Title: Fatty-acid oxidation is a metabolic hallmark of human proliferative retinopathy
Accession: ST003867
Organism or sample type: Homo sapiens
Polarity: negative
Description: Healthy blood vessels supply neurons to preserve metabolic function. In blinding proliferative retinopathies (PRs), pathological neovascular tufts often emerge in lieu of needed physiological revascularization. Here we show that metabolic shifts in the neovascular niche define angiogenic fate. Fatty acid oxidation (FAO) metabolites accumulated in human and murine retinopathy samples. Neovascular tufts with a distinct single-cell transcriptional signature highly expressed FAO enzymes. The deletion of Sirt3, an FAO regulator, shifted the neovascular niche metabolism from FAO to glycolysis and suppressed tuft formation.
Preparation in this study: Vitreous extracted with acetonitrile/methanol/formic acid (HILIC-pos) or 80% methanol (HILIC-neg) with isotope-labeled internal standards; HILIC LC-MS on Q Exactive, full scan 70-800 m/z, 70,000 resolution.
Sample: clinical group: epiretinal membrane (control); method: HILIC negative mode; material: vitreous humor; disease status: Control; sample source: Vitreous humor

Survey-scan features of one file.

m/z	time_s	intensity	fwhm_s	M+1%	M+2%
212.086	815	1.6e5	8	-	-
76.970	816	1.4e6	2	-	-
76.970	817	1.5e6	2	-	-
136.991	818	3.5e5	2	-	-
120.022	818	5.6e5	2	-	-
76.970	820	1.6e6	1	-	-
120.022	820	5.9e5	2	-	-
76.970	821	1.6e6	2	-	-
95.980	821	5.0e5	15	-	-
172.951	821	4.4e5	7	-	-
155.947	822	7.5e5	2	-	-
89.024	823	1.1e6	1	-	-
76.970	823	1.6e6	2	-	-
120.022	823	4.5e5	3	-	-
95.980	824	5.5e5	4	-	-
76.970	824	1.7e6	2	-	-
89.024	824	1.1e6	2	-	-
115.004	824	1.6e5	38	-	-
156.944	825	5.7e5	2	-	-
212.085	825	1.6e5	8	-	-
156.944	826	5.6e5	3	-	-
120.022	826	4.3e5	7	-	-
172.951	827	4.3e5	9	-	-
136.991	827	4.0e5	6	-	-
88.988	827	1.7e5	46	-	-
76.970	827	1.9e6	2	-	-
89.024	827	1.2e6	2	-	-
155.947	827	8.5e5	5	-	-
95.980	827	5.8e5	1	-	-
116.929	827	2.9e5	9	-	-
95.980	829	5.5e5	2	-	-
156.944	829	5.7e5	3	-	-
116.929	829	3.4e5	3	-	-
228.705	829	3.1e5	24	-	-
234.976	829	2.4e5	103	-	-
172.951	830	4.6e5	10	-	-
212.085	830	1.7e5	7	-	-
89.024	831	1.3e6	4	5	-
173.961	831	2.0e5	33	-	-
228.370	831	6.7e5	61	-	-
282.719	832	1.7e5	2	-	-
136.991	832	4.9e5	13	-	-
116.929	832	3.5e5	19	-	-
175.954	832	2.8e5	292	-	-
212.067	832	1.6e5	6	-	-
155.947	833	9.5e5	5	-	-
95.980	833	5.7e5	4	-	-
213.707	833	5.1e5	19	43	-
156.001	833	3.2e5	50	-	-
212.085	833	2.2e5	8	-	-
199.044	833	4.4e5	20	-	-
155.947	834	9.5e5	3	-	-
214.969	834	2.4e5	106	-	-
172.952	835	5.0e5	5	-	-
95.980	835	5.6e5	3	-	-
199.379	835	1.7e5	16	-	-
108.996	836	3.0e5	6	-	-
258.724	836	2.5e5	12	-	-
343.060	836	2.8e5	16	10	-
184.381	836	2.3e5	16	-	-
273.722	836	1.7e5	8	-	-
410.585	837	1.0e6	61	-	-
155.947	837	9.5e5	6	-	-
89.024	837	1.4e6	6	-	-
212.085	837	2.5e5	14	-	-
424.081	837	1.8e5	17	11	-
96.977	838	4.3e5	236	-	-
411.087	838	3.0e5	28	-	-
243.727	838	2.0e5	9	-	-
258.390	838	4.7e5	20	-	-
273.053	839	8.7e5	22	-	-
89.024	839	1.4e6	2	-	-
175.035	839	1.8e5	8	-	-
282.385	839	1.8e5	14	-	-
388.590	839	2.0e5	3	-	-
89.024	840	1.4e6	1	-	-
212.065	840	2.3e5	15	-	-
156.944	841	6.6e5	45	-	-
273.388	841	4.4e5	20	-	-
388.089	841	2.6e5	17	-	-
89.024	842	1.6e6	2	-	-
178.051	843	1.8e5	24	-	-
175.036	843	1.6e5	4	-	-
136.991	844	4.4e5	11	-	-
401.079	844	1.5e5	17	-	-
95.980	845	6.2e5	4	-	-
407.281	846	9.8e5	45	-	-
434.300	846	2.4e5	31	-	-
175.036	846	2.0e5	6	-	-
214.082	846	1.6e5	15	-	-
95.980	847	6.4e5	6	-	-
212.085	847	2.7e5	17	-	-
108.996	847	7.9e5	7	-	-
119.017	847	6.1e5	20	-	-
89.024	847	1.7e6	5	-	-
433.297	848	9.9e5	46	-	-
172.970	848	1.9e5	2	-	-
485.313	848	7.2e5	45	-	-
468.287	848	5.0e5	46	-	-
425.292	848	4.2e5	42	25	-
537.344	848	3.5e5	45	32	-
310.036	848	3.1e5	38	-	-
390.255	848	2.5e5	35	21	-
449.292	848	2.2e5	45	-	-
451.308	848	1.8e5	31	-	-
89.024	849	1.8e6	2	-	-
108.996	849	8.5e5	2	-	-
172.952	849	4.9e5	2	-	-
175.037	849	2.3e5	6	-	-
257.070	849	2.2e5	89	-	-
467.302	849	2.0e5	37	26	-
599.382	850	2.0e5	42	32	-
173.009	851	6.5e5	65	-	-
212.067	851	2.7e5	30	-	-
108.996	851	9.9e5	3	-	-
108.996	853	1.1e6	2	-	-
155.947	853	9.6e5	9	-	-
95.980	853	5.8e5	4	-	-
497.313	853	2.2e5	36	-	-
408.284	853	2.1e5	32	-	-
691.388	853	1.9e5	30	-	-
315.254	854	4.1e5	10	22	-
486.316	854	1.8e5	27	-	-
116.929	854	2.1e5	18	-	-
117.001	854	1.5e5	52	-	-
89.024	854	1.8e6	2	-	-
108.996	854	1.2e6	1	-	-
119.017	854	6.7e5	6	-	-
212.086	854	2.8e5	21	-	-
308.101	854	1.6e5	11	-	-
416.271	855	1.6e5	38	-	-
172.952	855	3.7e5	7	-	-
175.037	856	2.1e5	7	-	-
307.098	856	6.7e5	15	-	-
155.947	856	9.1e5	11	-	-
108.996	857	1.3e6	3	-	-
95.980	857	5.4e5	6	-	-
136.991	857	3.9e5	33	-	-
215.074	858	2.8e5	37	-	-
205.160	859	2.0e5	6	-	-
89.024	860	1.8e6	4	-	-
254.020	860	2.3e5	33	-	-
194.979	860	1.7e5	63	-	-
233.155	860	2.6e5	8	-	-
554.372	860	2.3e5	36	-	-
95.980	861	5.1e5	2	-	-
76.970	861	1.9e6	2	-	-
196.994	861	6.8e5	84	-	-
174.059	861	1.5e5	47	-	-
105.019	862	5.7e5	44	-	-
172.950	862	4.1e5	13	-	-
212.065	862	2.9e5	37	-	-
175.035	862	2.4e5	26	-	-
89.024	862	1.8e6	3	-	-
108.996	862	1.3e6	4	-	-
96.976	862	3.4e5	44	-	-
175.037	862	2.2e5	3	-	-
235.954	862	3.9e5	70	-	-
214.082	862	1.9e5	21	-	-
635.360	862	1.8e5	30	-	-
364.239	863	2.5e5	36	-	-
213.075	863	2.0e5	16	-	-
89.024	864	1.9e6	2	-	-
172.951	864	3.9e5	9	-	-
141.011	864	2.0e5	9	-	-
76.970	865	1.8e6	2	-	-
176.043	865	1.6e6	33	-	-
250.145	865	1.6e5	8	-	-
281.249	866	2.0e5	15	-	-
176.043	866	1.4e6	2	-	-
108.996	866	1.0e6	3	-	-
76.970	866	1.7e6	1	-	-
493.318	867	2.4e5	39	-	-
494.302	867	3.7e5	59	-	-
175.037	867	2.1e5	3	-	-
76.970	867	1.6e6	3	-	-
514.303	868	3.0e5	40	-	-
95.980	868	4.3e5	11	-	-
108.996	869	9.5e5	3	-	-
309.174	869	1.5e5	3	-	-
172.951	869	3.7e5	8	-	-
76.970	869	1.5e6	2	-	-
172.951	871	3.5e5	5	-	-
108.996	871	8.8e5	2	-	-
155.947	871	8.3e5	7	-	-
199.171	872	2.3e5	12	-	-
265.148	872	7.5e5	4	14	4
108.996	873	9.2e5	4	-	-
337.206	873	3.3e5	4	17	-
76.970	873	1.4e6	5	-	-
365.223	873	2.0e5	47	-	-
366.054	874	2.5e5	75	-	-
172.950	874	3.8e5	9	-	-
175.036	874	2.3e5	7	-	-
277.184	874	1.6e5	9	-	-
311.169	875	3.4e5	7	-	-
313.042	875	3.1e5	80	8	-
212.086	876	2.1e5	12	-	-
175.037	877	2.2e5	5	-	-
339.200	877	5.3e5	6	-	-
325.185	877	4.3e5	7	22	-
293.180	878	6.2e5	4	-	-
492.286	878	2.1e5	13	-	-
105.019	878	4.8e5	6	-	-
95.980	878	3.1e5	13	-	-
76.970	878	1.2e6	3	-	-
271.031	878	1.7e5	66	-	-
253.217	879	1.6e5	7	-	-
274.060	879	5.9e5	73	-	-
172.951	879	3.1e5	10	-	-
291.200	879	2.4e5	9	-	-
305.216	880	8.7e5	13	19	-
319.232	880	2.6e5	18	27	-
172.967	880	2.9e5	2	-	-
227.202	880	1.0e6	6	16	-
307.195	881	3.1e5	4	-	-
172.950	881	3.1e5	8	-	-
108.996	882	6.7e5	2	-	-
175.035	883	2.4e5	9	-	-
76.970	884	1.0e6	2	-	-
241.217	884	1.9e5	10	21	-
250.145	884	3.4e5	5	18	-
175.037	885	1.9e5	4	-	-
76.970	886	9.0e5	2	-	-
76.970	887	8.3e5	1	-	-
281.249	887	3.1e5	7	24	-
172.950	889	2.8e5	7	-	-
76.970	889	7.7e5	2	-	-
105.019	889	4.4e5	3	-	-
211.065	890	6.1e5	101	-	-
121.030	890	3.8e5	67	-	-
175.035	890	2.2e5	8	-	-
272.089	890	1.7e5	12	-	-
116.072	892	1.8e5	47	-	-
271.085	892	1.7e6	104	-	-
115.040	892	2.7e5	27	-	-
283.264	893	1.3e6	8	-	-
138.020	893	2.1e5	68	-	-
155.002	894	1.4e6	2	-	-
121.030	894	4.0e5	11	11	-
115.040	894	2.8e5	6	-	-
284.268	894	2.5e5	8	8	-
249.977	894	2.1e5	15	-	-
129.056	894	2.1e5	30	-	-
156.013	895	1.3e6	86	8	6
172.951	895	2.8e5	12	-	-
352.038	895	5.1e5	74	-	-
86.000	895	3.4e5	27	-	-
105.019	895	4.4e5	9	-	-
172.952	897	2.5e5	4	-	-
76.970	901	5.6e5	4	-	-
172.952	902	2.2e5	6	-	-
76.970	903	7.4e5	3	-	-
121.030	905	3.1e5	16	-	-
175.035	906	2.4e5	9	-	-
172.950	906	2.7e5	10	-	-
76.970	907	1.2e6	2	-	-
155.002	907	1.7e6	18	-	-
108.996	908	1.6e6	2	-	-
175.036	908	2.1e5	3	-	-
105.989	908	3.0e5	52	-	-
155.947	910	6.0e5	20	-	-
76.970	910	1.5e6	3	-	-
175.037	911	2.3e5	6	-	-
76.970	913	1.8e6	3	-	-
172.952	913	2.6e5	5	-	-
89.024	913	1.8e6	2	-	-
175.036	913	2.5e5	9	-	-
172.950	913	2.4e5	14	-	-
212.061	914	1.5e5	9	-	-
89.024	915	1.8e6	1	-	-
212.089	916	1.8e5	5	-	-
95.980	916	3.6e5	14	-	-
123.012	917	4.6e5	6	-	-
86.000	917	4.1e5	42	-	-
89.024	918	1.8e6	3	-	-
155.002	918	1.5e6	16	-	-
95.980	919	4.1e5	3	-	-
175.035	919	2.6e5	10	-	-
96.978	919	2.8e5	15	-	-
172.952	920	2.2e5	2	-	-
95.980	921	3.8e5	1	-	-
175.037	921	2.1e5	2	-	-
123.012	922	8.9e5	6	-	-
212.092	922	1.5e5	3	-	-
90.986	923	1.1e6	9	-	-
89.024	923	1.8e6	4	-	-
119.017	924	8.4e5	21	4	-
172.950	924	2.1e5	5	17	-
78.967	924	1.7e5	6	-	-
213.075	924	3.7e5	3	-	-
123.012	926	1.3e6	2	-	-
172.965	926	2.0e5	12	-	-
89.024	927	1.9e6	3	-	-
123.012	927	1.4e6	2	-	-
175.035	928	2.8e5	8	-	-
78.967	928	1.6e5	2	-	-
110.993	928	3.4e5	11	-	-
90.986	929	1.7e6	2	-	-
95.980	929	4.7e5	6	-	-
109.996	929	5.7e5	11	-	-
172.966	929	2.2e5	15	-	-
89.024	929	1.9e6	3	-	-
172.951	929	2.1e5	6	-	-
214.079	930	2.7e5	22	-	-
175.037	931	2.6e5	5	-	-
212.058	931	1.8e5	8	-	-
109.996	931	5.3e5	1	-	-
119.017	932	8.5e5	6	4	-
110.993	933	3.8e5	4	-	-
109.996	933	5.6e5	2	-	-
119.017	933	9.5e5	5	-	-
212.059	934	1.7e5	2	-	-
141.017	934	1.7e6	4	-	-
95.980	934	4.3e5	11	-	-
172.950	934	2.0e5	18	-	-
214.081	934	4.0e5	36	-	-
109.996	934	6.2e5	2	-	-
89.024	935	1.8e6	1	-	-
124.012	935	2.0e5	5	-	-
110.993	936	4.3e5	4	-	-
175.036	936	3.0e5	13	-	-
89.024	936	1.9e6	1	-	-
212.092	937	1.8e5	12	-	-
212.061	937	3.2e5	20	-	-
172.952	937	1.5e5	7	-	-
109.996	937	6.0e5	1	-	-
213.075	937	4.7e5	2	-	-
141.017	937	1.7e6	3	-	-
89.024	938	1.9e6	3	-	-
110.000	938	2.0e5	14	-	-
78.967	938	1.7e5	1	-	-
119.017	939	8.9e5	3	-	-
169.963	939	2.4e5	19	-	-
163.113	940	2.2e5	18	-	-
172.966	942	1.7e5	5	-	-
175.036	943	2.9e5	7	-	-
78.967	944	2.0e5	6	-	-
141.001	944	1.6e5	1	-	-
212.092	944	1.8e5	19	-	-
124.012	945	2.3e5	10	-	-
172.965	945	1.7e5	2	-	-
212.086	945	8.1e5	39	-	-
108.998	945	1.8e5	3	-	-
141.001	946	1.8e5	6	-	-
109.996	948	8.5e5	4	-	-
213.075	948	5.2e5	2	-	-
141.017	948	1.8e6	3	-	-
110.993	948	4.9e5	2	-	-
124.012	948	2.0e5	4	-	-
175.036	949	3.0e5	14	-	-
109.996	949	7.6e5	2	-	-
78.967	950	2.4e5	4	-	-
95.980	951	4.8e5	8	-	-
141.017	951	1.8e6	3	-	-
78.967	952	1.9e5	1	-	-
110.000	952	2.1e5	9	-	-
324.918	952	1.6e5	7	-	-
119.017	953	1.1e6	12	-	-
110.993	953	5.8e5	5	-	-
86.000	953	2.9e5	8	-	-
109.996	954	8.6e5	4	-	-
89.024	954	1.9e6	3	-	-
130.944	954	1.8e5	13	-	-
141.017	955	1.5e6	3	-	-
109.996	955	8.1e5	2	-	-
141.017	956	1.8e6	4	-	-
172.950	956	1.6e5	7	-	-
78.967	957	1.9e5	2	-	-
109.996	958	8.1e5	2	-	-
89.024	958	1.7e6	1	-	-
78.967	958	2.0e5	1	-	-
